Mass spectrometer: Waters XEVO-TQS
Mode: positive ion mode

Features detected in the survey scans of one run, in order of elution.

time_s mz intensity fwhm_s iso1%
595 228.184 1.4e6 22 -
597 485.834 2.4e6 102 -
597 96.063 1.9e6 18 -
597 241.231 1.9e6 14 -
597 96.946 1.9e6 14 -
597 347.812 1.8e6 58 -
597 212.174 1.8e6 10 -
597 95.811 1.7e6 36 -
597 164.079 1.4e6 18 -
597 279.364 1.3e6 14 -
599 125.060 2.4e6 86 -
599 124.682 1.8e6 48 -
599 228.310 1.7e6 32 -
599 461.003 1.7e6 14 -
599 279.112 1.5e6 32 -
601 374.409 1.7e6 88 -
601 374.472 1.5e6 18 -
601 278.923 1.5e6 50 -
603 97.198 2.2e6 8 -
603 240.853 2.0e6 74 -
603 409.072 1.9e6 56 -
603 401.951 1.8e6 34 -
603 363.190 1.6e6 20 -
605 90.642 1.8e6 18 -
605 228.247 1.7e6 72 -
605 83.203 1.7e6 18 -
605 388.905 1.6e6 74 -
605 389.535 1.4e6 20 -
607 241.420 1.7e6 24 -
607 97.135 1.5e6 10 -
607 166.916 1.4e6 34 -
607 374.535 1.4e6 20 -
607 374.157 1.4e6 12 -
609 402.644 2.0e6 62 -
609 402.014 1.6e6 42 -
609 82.888 1.4e6 10 -
611 90.894 2.4e6 132 -
611 97.072 1.9e6 128 -
611 346.678 1.8e6 26 -
611 183.368 1.7e6 32 -
613 91.335 1.4e6 26 -
615 96.946 1.7e6 56 -
615 149.077 1.4e6 16 -
615 163.890 1.3e6 18 -
617 348.064 2.2e6 100 -
617 280.877 1.5e6 26 -
617 363.569 1.4e6 18 -
619 90.831 2.4e6 126 -
619 347.938 2.1e6 84 -
619 460.877 1.9e6 60 -
619 281.129 1.5e6 58 -
619 114.470 1.5e6 20 -
621 460.751 3.0e6 116 50
621 408.946 1.9e6 24 -
621 96.819 1.9e6 58 -
621 328.148 1.9e6 36 -
621 150.149 1.7e6 16 -
623 183.305 4.1e6 8 -
623 409.324 2.3e6 78 -
623 96.000 2.0e6 58 -
623 114.533 1.9e6 28 -
623 328.211 1.8e6 46 -
623 488.670 1.8e6 34 -
623 83.077 1.5e6 28 -
623 374.724 1.3e6 20 -
625 335.018 2.3e6 84 -
625 212.048 1.8e6 52 -
625 374.346 1.7e6 32 -
625 364.955 1.6e6 14 -
625 212.111 1.4e6 16 -
625 374.598 1.4e6 20 -
627 389.409 1.9e6 30 -
629 402.077 1.9e6 16 -
629 409.198 1.8e6 50 -
629 163.827 1.7e6 16 -
629 328.022 1.7e6 24 -
629 123.737 1.3e6 16 -
631 327.896 2.0e6 28 -
631 303.630 2.0e6 24 -
631 327.770 1.5e6 36 -
633 335.585 1.9e6 44 -
633 227.869 1.8e6 22 -
633 373.905 1.4e6 16 -
633 212.489 1.3e6 26 -
635 402.329 2.2e6 16 -
635 374.157 1.9e6 36 -
635 401.951 1.7e6 12 -
635 125.376 1.4e6 8 -
635 97.261 1.3e6 12 -
637 228.184 2.3e6 90 -
637 228.310 2.1e6 18 -
637 389.157 1.8e6 28 -
637 96.756 1.8e6 54 -
637 389.031 1.8e6 30 -
637 90.642 1.7e6 42 -
637 241.420 1.7e6 40 -
637 167.105 1.6e6 46 -
637 348.695 1.6e6 20 -
637 374.094 1.6e6 32 -
637 488.733 1.5e6 20 -
